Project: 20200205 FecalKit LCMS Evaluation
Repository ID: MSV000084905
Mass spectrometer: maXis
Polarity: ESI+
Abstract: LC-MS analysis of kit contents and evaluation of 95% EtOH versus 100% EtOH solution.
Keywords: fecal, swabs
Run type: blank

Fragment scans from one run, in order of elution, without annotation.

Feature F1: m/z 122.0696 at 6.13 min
mass = 79.022 | y = 36; mass = 80.909 | y = 37; mass = 81.905 | y = 14; mass = 89.919 | y = 20; mass = 95.924 | y = 17; mass = 99.919 | y = 24
mass = 108.919 | y = 24; mass = 109.919 | y = 26; mass = 113.937 | y = 113; mass = 122.070 | y = 999

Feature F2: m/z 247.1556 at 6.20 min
mass = 124.061 | y = 999; mass = 178.097 | y = 137; mass = 181.061 | y = 135; mass = 186.094 | y = 137; mass = 206.127 | y = 315; mass = 212.137 | y = 135
mass = 214.938 | y = 152; mass = 221.134 | y = 183; mass = 224.147 | y = 135; mass = 247.154 | y = 143

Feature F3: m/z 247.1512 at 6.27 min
mass = 84.930 | y = 60; mass = 124.061 | y = 999; mass = 185.112 | y = 67; mass = 189.088 | y = 56; mass = 194.118 | y = 57; mass = 203.120 | y = 166
mass = 207.916 | y = 66; mass = 212.126 | y = 68; mass = 221.129 | y = 66; mass = 247.155 | y = 191

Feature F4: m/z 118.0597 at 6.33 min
mass = 76.006 | y = 139; mass = 118.059 | y = 999

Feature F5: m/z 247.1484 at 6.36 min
mass = 124.061 | y = 999; mass = 125.066 | y = 83; mass = 148.067 | y = 78; mass = 185.109 | y = 98; mass = 203.126 | y = 84; mass = 206.125 | y = 64
mass = 212.128 | y = 146; mass = 213.127 | y = 98; mass = 221.133 | y = 125; mass = 247.152 | y = 278

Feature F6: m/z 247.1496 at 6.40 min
mass = 85.070 | y = 99; mass = 97.959 | y = 108; mass = 124.061 | y = 999; mass = 125.057 | y = 230; mass = 148.007 | y = 97; mass = 194.114 | y = 95
mass = 202.945 | y = 136; mass = 203.120 | y = 210; mass = 212.127 | y = 366; mass = 247.148 | y = 750

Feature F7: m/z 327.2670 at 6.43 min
mass = 76.974 | y = 999; mass = 86.000 | y = 174; mass = 99.958 | y = 197; mass = 132.026 | y = 215; mass = 158.939 | y = 202; mass = 197.102 | y = 206
mass = 241.023 | y = 211; mass = 253.191 | y = 224; mass = 311.270 | y = 215; mass = 319.166 | y = 202

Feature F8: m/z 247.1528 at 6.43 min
mass = 114.891 | y = 130; mass = 124.063 | y = 999; mass = 148.067 | y = 293; mass = 160.989 | y = 109; mass = 170.096 | y = 103; mass = 185.104 | y = 127
mass = 189.094 | y = 136; mass = 195.049 | y = 112; mass = 206.123 | y = 386; mass = 247.153 | y = 311

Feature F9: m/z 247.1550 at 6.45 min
mass = 116.942 | y = 71; mass = 124.061 | y = 999; mass = 125.063 | y = 137; mass = 147.912 | y = 67; mass = 148.067 | y = 111; mass = 185.113 | y = 66
mass = 203.122 | y = 122; mass = 206.126 | y = 122; mass = 213.135 | y = 67; mass = 221.135 | y = 94

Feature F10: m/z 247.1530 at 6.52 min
mass = 124.061 | y = 999; mass = 148.066 | y = 103; mass = 148.921 | y = 78; mass = 166.908 | y = 78; mass = 181.971 | y = 162; mass = 188.012 | y = 86
mass = 203.129 | y = 93; mass = 206.121 | y = 127; mass = 221.131 | y = 227; mass = 247.152 | y = 259

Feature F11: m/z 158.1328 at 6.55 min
mass = 90.945 | y = 82; mass = 93.044 | y = 98; mass = 102.906 | y = 108; mass = 111.053 | y = 89; mass = 115.932 | y = 185; mass = 116.081 | y = 103
mass = 128.926 | y = 82; mass = 133.940 | y = 130; mass = 135.937 | y = 96; mass = 158.131 | y = 999

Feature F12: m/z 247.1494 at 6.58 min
mass = 124.062 | y = 999; mass = 125.063 | y = 202; mass = 148.062 | y = 174; mass = 165.091 | y = 186; mass = 187.026 | y = 109; mass = 203.122 | y = 106
mass = 206.120 | y = 229; mass = 212.128 | y = 279; mass = 221.131 | y = 324; mass = 247.152 | y = 362

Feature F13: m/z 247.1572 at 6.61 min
mass = 124.060 | y = 999; mass = 125.067 | y = 84; mass = 148.071 | y = 139; mass = 181.936 | y = 79; mass = 185.116 | y = 84; mass = 203.136 | y = 87
mass = 206.120 | y = 89; mass = 212.126 | y = 137; mass = 221.130 | y = 114; mass = 225.041 | y = 89

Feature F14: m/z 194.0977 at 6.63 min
mass = 105.965 | y = 112; mass = 107.020 | y = 179; mass = 114.919 | y = 110; mass = 130.980 | y = 139; mass = 135.019 | y = 438; mass = 151.956 | y = 123
mass = 152.863 | y = 110; mass = 154.015 | y = 107; mass = 157.008 | y = 112; mass = 194.098 | y = 999

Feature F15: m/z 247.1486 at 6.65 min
mass = 83.029 | y = 62; mass = 124.061 | y = 999; mass = 148.065 | y = 120; mass = 151.994 | y = 84; mass = 173.095 | y = 63; mass = 185.107 | y = 84
mass = 190.104 | y = 76; mass = 191.015 | y = 107; mass = 207.959 | y = 65; mass = 212.129 | y = 148

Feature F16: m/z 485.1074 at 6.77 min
mass = 83.052 | y = 114; mass = 128.961 | y = 101; mass = 181.909 | y = 106; mass = 226.941 | y = 99; mass = 354.197 | y = 106; mass = 371.109 | y = 119
mass = 420.496 | y = 121; mass = 421.762 | y = 104; mass = 470.025 | y = 139; mass = 485.112 | y = 999

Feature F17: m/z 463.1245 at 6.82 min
mass = 207.014 | y = 392; mass = 208.011 | y = 187; mass = 223.047 | y = 999; mass = 281.039 | y = 443; mass = 297.069 | y = 743; mass = 299.049 | y = 599
mass = 300.042 | y = 220; mass = 355.071 | y = 307; mass = 373.088 | y = 187; mass = 461.277 | y = 205

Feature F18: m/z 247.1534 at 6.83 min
mass = 80.915 | y = 159; mass = 124.061 | y = 999; mass = 125.061 | y = 55; mass = 179.087 | y = 52; mass = 185.108 | y = 62; mass = 194.112 | y = 109
mass = 206.118 | y = 52; mass = 212.126 | y = 271; mass = 233.051 | y = 53; mass = 247.152 | y = 250

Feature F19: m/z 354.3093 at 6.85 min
mass = 80.916 | y = 224; mass = 101.012 | y = 187; mass = 201.145 | y = 164; mass = 295.274 | y = 190; mass = 313.286 | y = 190; mass = 331.294 | y = 999
mass = 332.297 | y = 287; mass = 334.994 | y = 210; mass = 352.304 | y = 164; mass = 354.311 | y = 779

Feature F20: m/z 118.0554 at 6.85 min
mass = 79.951 | y = 870; mass = 112.513 | y = 999

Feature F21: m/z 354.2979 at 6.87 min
mass = 74.994 | y = 354; mass = 82.912 | y = 231; mass = 130.051 | y = 120; mass = 131.068 | y = 135; mass = 240.074 | y = 135; mass = 288.908 | y = 111
mass = 313.282 | y = 290; mass = 331.216 | y = 117; mass = 331.294 | y = 999; mass = 332.292 | y = 270

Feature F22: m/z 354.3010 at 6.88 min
mass = 107.027 | y = 103; mass = 144.019 | y = 113; mass = 153.140 | y = 108; mass = 155.069 | y = 108; mass = 188.898 | y = 108; mass = 286.116 | y = 113
mass = 313.281 | y = 172; mass = 331.295 | y = 999; mass = 332.297 | y = 193; mass = 333.086 | y = 113

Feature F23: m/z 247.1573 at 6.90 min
mass = 124.061 | y = 999; mass = 125.064 | y = 130; mass = 189.092 | y = 64; mass = 196.107 | y = 72; mass = 203.120 | y = 141; mass = 203.760 | y = 73
mass = 204.117 | y = 60; mass = 221.137 | y = 94; mass = 234.119 | y = 69; mass = 247.155 | y = 129

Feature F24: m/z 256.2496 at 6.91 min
mass = 80.915 | y = 145; mass = 119.059 | y = 63; mass = 123.091 | y = 73; mass = 124.092 | y = 69; mass = 137.076 | y = 62; mass = 203.022 | y = 58
mass = 217.951 | y = 60; mass = 232.954 | y = 73; mass = 234.978 | y = 68; mass = 256.246 | y = 999

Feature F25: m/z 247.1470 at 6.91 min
mass = 124.061 | y = 999; mass = 125.064 | y = 125; mass = 127.022 | y = 55; mass = 148.063 | y = 92; mass = 185.104 | y = 38; mass = 202.109 | y = 36
mass = 203.120 | y = 102; mass = 204.123 | y = 36; mass = 212.124 | y = 122; mass = 221.129 | y = 83

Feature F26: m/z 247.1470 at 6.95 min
mass = 124.061 | y = 999; mass = 125.063 | y = 78; mass = 137.074 | y = 44; mass = 148.064 | y = 189; mass = 165.090 | y = 179; mass = 185.108 | y = 43
mass = 189.093 | y = 48; mass = 194.113 | y = 55; mass = 203.122 | y = 70; mass = 247.151 | y = 162

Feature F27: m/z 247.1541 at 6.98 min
mass = 113.110 | y = 46; mass = 124.061 | y = 999; mass = 125.063 | y = 148; mass = 134.955 | y = 46; mass = 148.065 | y = 73; mass = 165.092 | y = 52
mass = 206.124 | y = 57; mass = 212.129 | y = 59; mass = 213.127 | y = 54; mass = 247.153 | y = 103

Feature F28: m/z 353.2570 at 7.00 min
mass = 85.016 | y = 179; mass = 97.037 | y = 143; mass = 99.033 | y = 127; mass = 101.013 | y = 282; mass = 117.046 | y = 156; mass = 164.060 | y = 136
mass = 313.282 | y = 199; mass = 314.282 | y = 228; mass = 331.292 | y = 677; mass = 353.259 | y = 999

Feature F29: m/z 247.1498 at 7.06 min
mass = 100.944 | y = 112; mass = 124.062 | y = 999; mass = 125.062 | y = 197; mass = 148.062 | y = 194; mass = 176.103 | y = 129; mass = 189.091 | y = 144
mass = 194.115 | y = 112; mass = 203.121 | y = 175; mass = 206.122 | y = 132; mass = 212.129 | y = 232

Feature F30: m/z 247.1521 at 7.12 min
mass = 124.061 | y = 999; mass = 125.064 | y = 149; mass = 131.046 | y = 44; mass = 148.064 | y = 60; mass = 174.955 | y = 56; mass = 204.109 | y = 51
mass = 212.126 | y = 160; mass = 221.131 | y = 67; mass = 222.133 | y = 46; mass = 247.152 | y = 227

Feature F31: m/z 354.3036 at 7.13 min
mass = 76.971 | y = 100; mass = 89.016 | y = 118; mass = 99.033 | y = 110; mass = 111.036 | y = 186; mass = 113.050 | y = 96; mass = 206.975 | y = 119
mass = 258.024 | y = 116; mass = 307.284 | y = 109; mass = 314.292 | y = 90; mass = 331.293 | y = 999

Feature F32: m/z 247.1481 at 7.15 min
mass = 124.061 | y = 999; mass = 125.064 | y = 160; mass = 130.957 | y = 29; mass = 130.973 | y = 31; mass = 149.064 | y = 44; mass = 205.115 | y = 42
mass = 206.123 | y = 50; mass = 212.129 | y = 118; mass = 215.096 | y = 38; mass = 247.152 | y = 144

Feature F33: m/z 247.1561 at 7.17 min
mass = 107.034 | y = 48; mass = 124.061 | y = 999; mass = 125.067 | y = 84; mass = 148.069 | y = 35; mass = 183.122 | y = 34; mass = 185.112 | y = 108
mass = 206.124 | y = 62; mass = 212.131 | y = 164; mass = 230.122 | y = 51; mass = 247.153 | y = 201

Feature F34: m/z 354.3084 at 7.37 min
mass = 74.994 | y = 175; mass = 76.974 | y = 158; mass = 97.069 | y = 86; mass = 121.043 | y = 130; mass = 295.268 | y = 97; mass = 313.286 | y = 419
mass = 331.292 | y = 999; mass = 332.303 | y = 250; mass = 352.340 | y = 97; mass = 354.308 | y = 453

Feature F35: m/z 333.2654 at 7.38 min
mass = 122.988 | y = 66; mass = 146.981 | y = 68; mass = 164.855 | y = 72; mass = 198.846 | y = 61; mass = 217.106 | y = 85; mass = 275.056 | y = 105
mass = 275.922 | y = 63; mass = 291.070 | y = 64; mass = 331.195 | y = 63; mass = 333.266 | y = 999

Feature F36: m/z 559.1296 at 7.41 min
mass = 124.996 | y = 63; mass = 195.994 | y = 64; mass = 223.115 | y = 57; mass = 257.076 | y = 66; mass = 268.967 | y = 56; mass = 301.196 | y = 85
mass = 348.059 | y = 59; mass = 445.088 | y = 56; mass = 486.976 | y = 56; mass = 559.130 | y = 999

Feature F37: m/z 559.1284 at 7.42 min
mass = 107.938 | y = 13; mass = 152.994 | y = 14; mass = 225.036 | y = 16; mass = 264.042 | y = 16; mass = 301.043 | y = 17; mass = 301.197 | y = 28
mass = 355.062 | y = 16; mass = 371.092 | y = 18; mass = 373.097 | y = 23; mass = 559.131 | y = 999

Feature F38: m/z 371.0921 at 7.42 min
mass = 250.952 | y = 179; mass = 266.983 | y = 498; mass = 284.998 | y = 621; mass = 295.141 | y = 202; mass = 329.149 | y = 167; mass = 355.063 | y = 999
mass = 356.061 | y = 246; mass = 357.055 | y = 539; mass = 369.188 | y = 343; mass = 369.240 | y = 205

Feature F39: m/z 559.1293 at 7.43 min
mass = 268.981 | y = 8; mass = 299.057 | y = 10; mass = 301.197 | y = 21; mass = 302.205 | y = 9; mass = 373.093 | y = 28; mass = 375.081 | y = 10
mass = 448.130 | y = 9; mass = 556.285 | y = 9; mass = 557.310 | y = 9; mass = 559.130 | y = 999

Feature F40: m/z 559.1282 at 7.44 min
mass = 131.040 | y = 16; mass = 301.207 | y = 32; mass = 357.054 | y = 17; mass = 371.089 | y = 27; mass = 372.095 | y = 37; mass = 373.094 | y = 15
mass = 374.090 | y = 14; mass = 404.898 | y = 15; mass = 557.284 | y = 23; mass = 559.131 | y = 999

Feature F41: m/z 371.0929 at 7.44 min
mass = 80.917 | y = 244; mass = 149.029 | y = 157; mass = 181.070 | y = 188; mass = 250.949 | y = 172; mass = 266.982 | y = 363; mass = 267.982 | y = 304
mass = 284.996 | y = 354; mass = 301.200 | y = 188; mass = 355.062 | y = 999; mass = 357.060 | y = 197

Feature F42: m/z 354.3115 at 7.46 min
mass = 99.034 | y = 155; mass = 117.046 | y = 149; mass = 131.065 | y = 129; mass = 147.058 | y = 264; mass = 295.184 | y = 134; mass = 313.279 | y = 589
mass = 314.283 | y = 158; mass = 331.290 | y = 999; mass = 332.297 | y = 146; mass = 354.311 | y = 380

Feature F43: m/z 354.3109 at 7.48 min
mass = 99.033 | y = 115; mass = 131.065 | y = 103; mass = 147.063 | y = 103; mass = 152.069 | y = 80; mass = 211.032 | y = 89; mass = 295.271 | y = 138
mass = 313.279 | y = 313; mass = 331.294 | y = 999; mass = 332.302 | y = 117; mass = 354.307 | y = 633

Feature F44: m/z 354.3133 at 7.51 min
mass = 76.976 | y = 84; mass = 113.051 | y = 217; mass = 127.073 | y = 131; mass = 131.067 | y = 161; mass = 216.906 | y = 86; mass = 313.283 | y = 285
mass = 331.294 | y = 999; mass = 332.293 | y = 228; mass = 349.304 | y = 115; mass = 354.311 | y = 484

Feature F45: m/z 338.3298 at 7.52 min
mass = 97.070 | y = 104; mass = 105.048 | y = 106; mass = 111.087 | y = 202; mass = 121.072 | y = 135; mass = 135.093 | y = 92; mass = 219.196 | y = 108
mass = 253.127 | y = 110; mass = 302.288 | y = 96; mass = 314.810 | y = 87; mass = 338.333 | y = 999

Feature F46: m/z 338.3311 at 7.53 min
mass = 80.915 | y = 103; mass = 95.057 | y = 208; mass = 97.073 | y = 163; mass = 110.078 | y = 88; mass = 173.891 | y = 92; mass = 210.878 | y = 90
mass = 249.097 | y = 90; mass = 296.331 | y = 126; mass = 303.292 | y = 98; mass = 338.333 | y = 999

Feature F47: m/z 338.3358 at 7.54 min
mass = 83.053 | y = 123; mass = 93.041 | y = 111; mass = 97.073 | y = 139; mass = 163.128 | y = 94; mass = 164.994 | y = 90; mass = 227.042 | y = 88
mass = 303.290 | y = 158; mass = 321.300 | y = 135; mass = 336.222 | y = 115; mass = 338.332 | y = 999

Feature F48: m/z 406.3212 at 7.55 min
mass = 123.019 | y = 117; mass = 183.048 | y = 117; mass = 183.138 | y = 138; mass = 214.132 | y = 126; mass = 221.091 | y = 132; mass = 275.136 | y = 105
mass = 304.925 | y = 111; mass = 347.185 | y = 162; mass = 351.164 | y = 117; mass = 406.320 | y = 999

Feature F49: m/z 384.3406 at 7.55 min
mass = 81.037 | y = 92; mass = 125.069 | y = 92; mass = 141.963 | y = 99; mass = 156.116 | y = 112; mass = 184.872 | y = 110; mass = 212.183 | y = 99
mass = 267.113 | y = 97; mass = 303.309 | y = 112; mass = 338.333 | y = 999; mass = 339.331 | y = 119

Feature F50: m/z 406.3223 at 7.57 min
mass = 80.915 | y = 57; mass = 221.160 | y = 68; mass = 248.161 | y = 55; mass = 266.136 | y = 59; mass = 288.932 | y = 84; mass = 296.935 | y = 72
mass = 311.283 | y = 74; mass = 353.090 | y = 82; mass = 360.306 | y = 194; mass = 406.324 | y = 999

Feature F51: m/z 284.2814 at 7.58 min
mass = 96.059 | y = 50; mass = 123.016 | y = 45; mass = 123.055 | y = 48; mass = 169.008 | y = 55; mass = 189.136 | y = 45; mass = 206.948 | y = 51
mass = 249.179 | y = 50; mass = 265.127 | y = 53; mass = 267.189 | y = 46; mass = 284.281 | y = 999

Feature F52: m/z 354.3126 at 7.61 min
mass = 99.033 | y = 270; mass = 111.089 | y = 179; mass = 113.054 | y = 129; mass = 129.045 | y = 156; mass = 131.062 | y = 129; mass = 224.851 | y = 131
mass = 313.277 | y = 250; mass = 331.294 | y = 999; mass = 332.294 | y = 283; mass = 354.309 | y = 689

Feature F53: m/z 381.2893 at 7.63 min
mass = 137.075 | y = 78; mass = 186.939 | y = 69; mass = 243.108 | y = 83; mass = 263.112 | y = 107; mass = 338.337 | y = 150; mass = 347.262 | y = 62
mass = 371.958 | y = 76; mass = 379.196 | y = 114; mass = 379.240 | y = 109; mass = 381.292 | y = 999

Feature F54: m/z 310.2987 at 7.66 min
mass = 85.071 | y = 84; mass = 95.057 | y = 80; mass = 97.036 | y = 68; mass = 97.073 | y = 64; mass = 121.073 | y = 110; mass = 128.080 | y = 107
mass = 135.094 | y = 73; mass = 275.262 | y = 188; mass = 293.274 | y = 253; mass = 310.299 | y = 999

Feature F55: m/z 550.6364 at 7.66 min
mass = 130.140 | y = 345; mass = 171.082 | y = 241; mass = 188.090 | y = 247; mass = 239.120 | y = 316; mass = 288.917 | y = 235; mass = 298.339 | y = 999
mass = 429.225 | y = 333; mass = 481.263 | y = 287; mass = 545.157 | y = 241; mass = 547.403 | y = 436

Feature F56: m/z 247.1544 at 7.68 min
mass = 124.062 | y = 999; mass = 125.063 | y = 69; mass = 132.963 | y = 31; mass = 148.060 | y = 36; mass = 165.065 | y = 37; mass = 165.094 | y = 36
mass = 203.121 | y = 34; mass = 206.122 | y = 141; mass = 212.125 | y = 75; mass = 247.152 | y = 283

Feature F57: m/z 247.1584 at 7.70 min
mass = 107.038 | y = 21; mass = 124.061 | y = 999; mass = 125.065 | y = 107; mass = 148.063 | y = 69; mass = 149.068 | y = 29; mass = 165.089 | y = 36
mass = 166.088 | y = 22; mass = 206.119 | y = 23; mass = 212.230 | y = 22; mass = 221.130 | y = 38

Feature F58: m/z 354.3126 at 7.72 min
mass = 76.989 | y = 93; mass = 99.034 | y = 175; mass = 113.051 | y = 123; mass = 131.062 | y = 196; mass = 253.101 | y = 114; mass = 313.279 | y = 374
mass = 331.292 | y = 999; mass = 332.293 | y = 279; mass = 333.294 | y = 135; mass = 354.310 | y = 342

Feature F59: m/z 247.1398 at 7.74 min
mass = 107.031 | y = 52; mass = 124.061 | y = 999; mass = 125.064 | y = 142; mass = 148.061 | y = 65; mass = 165.098 | y = 34; mass = 189.099 | y = 34
mass = 203.121 | y = 58; mass = 206.124 | y = 111; mass = 212.125 | y = 49; mass = 221.129 | y = 37

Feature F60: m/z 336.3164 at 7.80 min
mass = 83.055 | y = 555; mass = 95.055 | y = 987; mass = 121.077 | y = 938; mass = 123.093 | y = 900; mass = 135.093 | y = 974; mass = 142.098 | y = 938
mass = 146.975 | y = 579; mass = 169.138 | y = 913; mass = 319.281 | y = 999; mass = 336.318 | y = 999

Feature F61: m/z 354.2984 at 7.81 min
mass = 76.974 | y = 275; mass = 80.915 | y = 151; mass = 85.011 | y = 109; mass = 85.069 | y = 139; mass = 123.011 | y = 112; mass = 190.035 | y = 115
mass = 265.123 | y = 112; mass = 313.278 | y = 497; mass = 331.292 | y = 999; mass = 332.293 | y = 446

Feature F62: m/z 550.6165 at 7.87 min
mass = 80.916 | y = 809; mass = 148.048 | y = 999; mass = 185.106 | y = 556; mass = 206.874 | y = 911; mass = 214.101 | y = 556; mass = 243.026 | y = 544
mass = 266.985 | y = 595; mass = 296.318 | y = 506; mass = 365.208 | y = 556; mass = 488.431 | y = 556

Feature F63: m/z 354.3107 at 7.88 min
mass = 99.034 | y = 249; mass = 113.051 | y = 124; mass = 127.067 | y = 118; mass = 147.099 | y = 124; mass = 195.051 | y = 112; mass = 313.281 | y = 444
mass = 331.290 | y = 999; mass = 332.289 | y = 294; mass = 333.310 | y = 143; mass = 354.309 | y = 462

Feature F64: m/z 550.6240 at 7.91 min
mass = 130.033 | y = 62; mass = 139.058 | y = 74; mass = 195.056 | y = 82; mass = 263.191 | y = 64; mass = 298.336 | y = 96; mass = 386.229 | y = 62
mass = 391.225 | y = 64; mass = 460.267 | y = 78; mass = 517.314 | y = 117; mass = 550.628 | y = 999

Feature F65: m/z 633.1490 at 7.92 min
mass = 80.914 | y = 83; mass = 166.037 | y = 97; mass = 184.867 | y = 81; mass = 214.971 | y = 81; mass = 293.193 | y = 93; mass = 372.156 | y = 83
mass = 373.163 | y = 85; mass = 601.133 | y = 93; mass = 631.453 | y = 154; mass = 633.148 | y = 999

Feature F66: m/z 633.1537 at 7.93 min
mass = 97.033 | y = 34; mass = 138.880 | y = 33; mass = 222.867 | y = 31; mass = 337.092 | y = 33; mass = 373.082 | y = 44; mass = 374.089 | y = 32
mass = 374.190 | y = 32; mass = 468.267 | y = 37; mass = 631.329 | y = 40; mass = 633.148 | y = 999

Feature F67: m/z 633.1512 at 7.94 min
mass = 223.049 | y = 16; mass = 266.988 | y = 16; mass = 282.034 | y = 21; mass = 355.061 | y = 25; mass = 372.088 | y = 18; mass = 373.090 | y = 17
mass = 500.290 | y = 14; mass = 631.416 | y = 22; mass = 631.469 | y = 16; mass = 633.150 | y = 999

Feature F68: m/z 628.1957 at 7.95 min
mass = 223.045 | y = 989; mass = 225.028 | y = 687; mass = 281.039 | y = 828; mass = 284.989 | y = 351; mass = 355.066 | y = 794; mass = 356.057 | y = 478
mass = 359.020 | y = 409; mass = 371.093 | y = 999; mass = 372.084 | y = 551; mass = 373.090 | y = 468

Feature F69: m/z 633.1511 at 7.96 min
mass = 223.049 | y = 19; mass = 225.044 | y = 9; mass = 286.997 | y = 9; mass = 371.089 | y = 14; mass = 372.096 | y = 10; mass = 373.101 | y = 15
mass = 374.083 | y = 10; mass = 447.114 | y = 15; mass = 631.466 | y = 8; mass = 633.151 | y = 999

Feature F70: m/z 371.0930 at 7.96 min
mass = 126.027 | y = 118; mass = 266.989 | y = 138; mass = 268.973 | y = 133; mass = 281.040 | y = 125; mass = 284.998 | y = 236; mass = 303.004 | y = 168
mass = 355.064 | y = 999; mass = 355.671 | y = 135; mass = 356.056 | y = 359; mass = 357.061 | y = 306

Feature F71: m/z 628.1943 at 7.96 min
mass = 149.019 | y = 165; mass = 207.013 | y = 319; mass = 223.047 | y = 322; mass = 266.987 | y = 223; mass = 281.037 | y = 167; mass = 284.999 | y = 213
mass = 355.063 | y = 439; mass = 371.093 | y = 999; mass = 372.091 | y = 294; mass = 373.088 | y = 191

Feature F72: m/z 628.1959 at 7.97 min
mass = 184.868 | y = 183; mass = 223.045 | y = 493; mass = 225.025 | y = 458; mass = 266.984 | y = 364; mass = 284.997 | y = 219; mass = 299.048 | y = 268
mass = 355.061 | y = 622; mass = 371.093 | y = 999; mass = 372.087 | y = 264; mass = 445.111 | y = 229

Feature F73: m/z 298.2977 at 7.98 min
mass = 103.054 | y = 117; mass = 125.055 | y = 123; mass = 141.070 | y = 136; mass = 149.076 | y = 136; mass = 177.104 | y = 111; mass = 184.875 | y = 107
mass = 210.070 | y = 180; mass = 254.863 | y = 111; mass = 257.140 | y = 114; mass = 298.298 | y = 999

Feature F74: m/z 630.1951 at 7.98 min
mass = 123.020 | y = 327; mass = 223.045 | y = 407; mass = 266.985 | y = 239; mass = 281.041 | y = 327; mass = 299.046 | y = 252; mass = 355.060 | y = 760
mass = 356.064 | y = 306; mass = 371.093 | y = 999; mass = 372.092 | y = 479; mass = 373.101 | y = 437

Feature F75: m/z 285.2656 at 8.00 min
mass = 104.052 | y = 135; mass = 124.058 | y = 125; mass = 161.065 | y = 117; mass = 181.146 | y = 117; mass = 216.185 | y = 164; mass = 230.856 | y = 125
mass = 239.019 | y = 164; mass = 265.234 | y = 106; mass = 283.251 | y = 182; mass = 285.267 | y = 999

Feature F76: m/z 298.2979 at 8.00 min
mass = 97.071 | y = 58; mass = 123.014 | y = 50; mass = 126.003 | y = 55; mass = 184.864 | y = 55; mass = 205.102 | y = 47; mass = 237.052 | y = 51
mass = 243.200 | y = 57; mass = 256.082 | y = 57; mass = 281.111 | y = 54; mass = 298.299 | y = 999

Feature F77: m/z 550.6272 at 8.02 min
mass = 90.947 | y = 34; mass = 108.999 | y = 41; mass = 299.347 | y = 36; mass = 303.143 | y = 58; mass = 347.179 | y = 36; mass = 419.219 | y = 38
mass = 424.141 | y = 39; mass = 467.274 | y = 35; mass = 477.278 | y = 37; mass = 550.627 | y = 999

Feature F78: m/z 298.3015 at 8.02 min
mass = 83.054 | y = 97; mass = 121.075 | y = 54; mass = 135.093 | y = 51; mass = 158.935 | y = 84; mass = 184.869 | y = 81; mass = 210.065 | y = 60
mass = 223.084 | y = 55; mass = 276.903 | y = 52; mass = 281.163 | y = 52; mass = 298.299 | y = 999

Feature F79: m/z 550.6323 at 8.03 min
mass = 184.869 | y = 53; mass = 223.085 | y = 30; mass = 283.139 | y = 29; mass = 292.147 | y = 28; mass = 298.332 | y = 126; mass = 299.340 | y = 28
mass = 316.970 | y = 31; mass = 423.222 | y = 36; mass = 547.383 | y = 41; mass = 550.626 | y = 999

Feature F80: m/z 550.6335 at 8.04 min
mass = 133.076 | y = 46; mass = 147.060 | y = 48; mass = 232.092 | y = 55; mass = 244.165 | y = 51; mass = 298.329 | y = 58; mass = 363.180 | y = 55
mass = 413.164 | y = 48; mass = 494.444 | y = 77; mass = 547.440 | y = 57; mass = 550.626 | y = 999

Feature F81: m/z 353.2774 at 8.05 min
mass = 113.050 | y = 149; mass = 117.045 | y = 90; mass = 177.037 | y = 74; mass = 181.061 | y = 96; mass = 313.281 | y = 269; mass = 314.276 | y = 83
mass = 331.293 | y = 999; mass = 332.295 | y = 109; mass = 351.166 | y = 102; mass = 353.277 | y = 110

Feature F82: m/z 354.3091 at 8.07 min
mass = 97.015 | y = 164; mass = 99.034 | y = 164; mass = 101.014 | y = 159; mass = 117.046 | y = 203; mass = 295.108 | y = 120; mass = 313.277 | y = 844
mass = 331.294 | y = 999; mass = 332.296 | y = 482; mass = 336.201 | y = 146; mass = 354.307 | y = 709

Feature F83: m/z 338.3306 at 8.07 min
mass = 81.037 | y = 70; mass = 83.055 | y = 76; mass = 87.039 | y = 68; mass = 97.071 | y = 122; mass = 121.074 | y = 113; mass = 149.107 | y = 89
mass = 198.168 | y = 71; mass = 303.291 | y = 125; mass = 321.308 | y = 103; mass = 338.333 | y = 999

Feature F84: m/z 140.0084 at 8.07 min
mass = 80.916 | y = 208; mass = 82.914 | y = 75; mass = 97.047 | y = 57; mass = 99.050 | y = 96; mass = 109.047 | y = 86; mass = 112.024 | y = 67
mass = 116.947 | y = 106; mass = 121.017 | y = 106; mass = 127.915 | y = 67; mass = 140.008 | y = 999

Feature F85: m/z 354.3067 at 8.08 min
mass = 76.973 | y = 117; mass = 99.036 | y = 117; mass = 101.012 | y = 137; mass = 117.046 | y = 112; mass = 131.064 | y = 128; mass = 296.270 | y = 142
mass = 313.281 | y = 301; mass = 331.294 | y = 999; mass = 332.292 | y = 117; mass = 354.308 | y = 412

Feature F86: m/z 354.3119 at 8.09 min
mass = 94.986 | y = 114; mass = 99.035 | y = 290; mass = 101.014 | y = 142; mass = 113.054 | y = 122; mass = 147.065 | y = 140; mass = 295.266 | y = 238
mass = 313.279 | y = 436; mass = 331.291 | y = 999; mass = 332.295 | y = 296; mass = 354.313 | y = 615

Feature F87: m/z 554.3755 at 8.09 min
mass = 184.868 | y = 312; mass = 300.338 | y = 172; mass = 372.108 | y = 185; mass = 517.390 | y = 179; mass = 533.421 | y = 165; mass = 551.303 | y = 199
mass = 551.429 | y = 220; mass = 551.623 | y = 999; mass = 552.647 | y = 275; mass = 554.369 | y = 546

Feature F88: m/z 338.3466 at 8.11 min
mass = 83.056 | y = 583; mass = 97.072 | y = 999; mass = 99.090 | y = 350; mass = 111.052 | y = 518; mass = 121.073 | y = 416; mass = 125.001 | y = 445
mass = 209.059 | y = 452; mass = 213.095 | y = 423; mass = 321.300 | y = 576; mass = 322.312 | y = 562

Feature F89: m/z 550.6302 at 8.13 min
mass = 225.106 | y = 34; mass = 295.092 | y = 32; mass = 298.333 | y = 112; mass = 300.789 | y = 34; mass = 313.148 | y = 32; mass = 340.963 | y = 35
mass = 458.755 | y = 35; mass = 473.379 | y = 32; mass = 548.464 | y = 52; mass = 550.628 | y = 999

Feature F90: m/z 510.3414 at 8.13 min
mass = 82.912 | y = 166; mass = 109.072 | y = 120; mass = 184.872 | y = 123; mass = 233.098 | y = 160; mass = 251.071 | y = 135; mass = 337.190 | y = 120
mass = 373.391 | y = 154; mass = 475.339 | y = 135; mass = 508.576 | y = 999; mass = 510.337 | y = 486

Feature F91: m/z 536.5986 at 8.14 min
mass = 107.940 | y = 655; mass = 121.071 | y = 861; mass = 235.116 | y = 638; mass = 238.095 | y = 689; mass = 256.244 | y = 999; mass = 269.023 | y = 655
mass = 347.160 | y = 810; mass = 454.962 | y = 655; mass = 493.454 | y = 655; mass = 534.356 | y = 758

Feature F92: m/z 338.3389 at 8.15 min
mass = 83.054 | y = 414; mass = 97.033 | y = 454; mass = 107.057 | y = 380; mass = 111.089 | y = 488; mass = 114.065 | y = 823; mass = 135.093 | y = 528
mass = 142.100 | y = 403; mass = 184.869 | y = 420; mass = 303.289 | y = 749; mass = 321.303 | y = 999

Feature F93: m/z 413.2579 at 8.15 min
mass = 109.075 | y = 124; mass = 111.089 | y = 214; mass = 121.080 | y = 150; mass = 154.979 | y = 110; mass = 249.094 | y = 127; mass = 253.037 | y = 147
mass = 260.838 | y = 118; mass = 265.123 | y = 113; mass = 301.126 | y = 165; mass = 413.260 | y = 999

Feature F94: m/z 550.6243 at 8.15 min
mass = 197.059 | y = 51; mass = 235.034 | y = 57; mass = 264.115 | y = 54; mass = 298.338 | y = 64; mass = 436.254 | y = 51; mass = 443.160 | y = 45
mass = 547.383 | y = 49; mass = 547.438 | y = 49; mass = 548.627 | y = 59; mass = 550.627 | y = 999

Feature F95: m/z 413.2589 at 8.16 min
mass = 137.032 | y = 72; mass = 140.038 | y = 66; mass = 151.125 | y = 109; mass = 161.957 | y = 64; mass = 179.050 | y = 72; mass = 237.100 | y = 78
mass = 269.213 | y = 70; mass = 323.141 | y = 66; mass = 411.252 | y = 81; mass = 413.258 | y = 999

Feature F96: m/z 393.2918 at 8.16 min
mass = 149.001 | y = 999; mass = 150.003 | y = 265; mass = 151.054 | y = 142; mass = 167.008 | y = 198; mass = 175.076 | y = 92; mass = 266.105 | y = 128
mass = 307.820 | y = 101; mass = 335.233 | y = 92; mass = 391.248 | y = 109; mass = 393.292 | y = 389

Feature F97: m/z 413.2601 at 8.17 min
mass = 80.917 | y = 76; mass = 83.025 | y = 47; mass = 123.016 | y = 41; mass = 137.036 | y = 53; mass = 180.082 | y = 46; mass = 226.949 | y = 42
mass = 237.978 | y = 40; mass = 301.123 | y = 97; mass = 411.187 | y = 88; mass = 413.259 | y = 999

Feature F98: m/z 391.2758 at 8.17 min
mass = 82.912 | y = 53; mass = 107.939 | y = 61; mass = 113.106 | y = 254; mass = 149.001 | y = 999; mass = 150.003 | y = 124; mass = 167.014 | y = 295
mass = 198.857 | y = 50; mass = 252.953 | y = 60; mass = 340.821 | y = 62; mass = 389.216 | y = 73

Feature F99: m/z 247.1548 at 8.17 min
mass = 107.028 | y = 20; mass = 124.061 | y = 999; mass = 125.064 | y = 110; mass = 146.046 | y = 19; mass = 148.062 | y = 31; mass = 150.062 | y = 21
mass = 165.092 | y = 47; mass = 190.092 | y = 27; mass = 206.121 | y = 31; mass = 247.152 | y = 196

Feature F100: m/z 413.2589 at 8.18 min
mass = 119.055 | y = 844; mass = 153.026 | y = 689; mass = 184.869 | y = 929; mass = 209.068 | y = 775; mass = 240.082 | y = 723; mass = 255.099 | y = 981
mass = 284.075 | y = 758; mass = 376.141 | y = 689; mass = 411.166 | y = 999; mass = 411.228 | y = 878
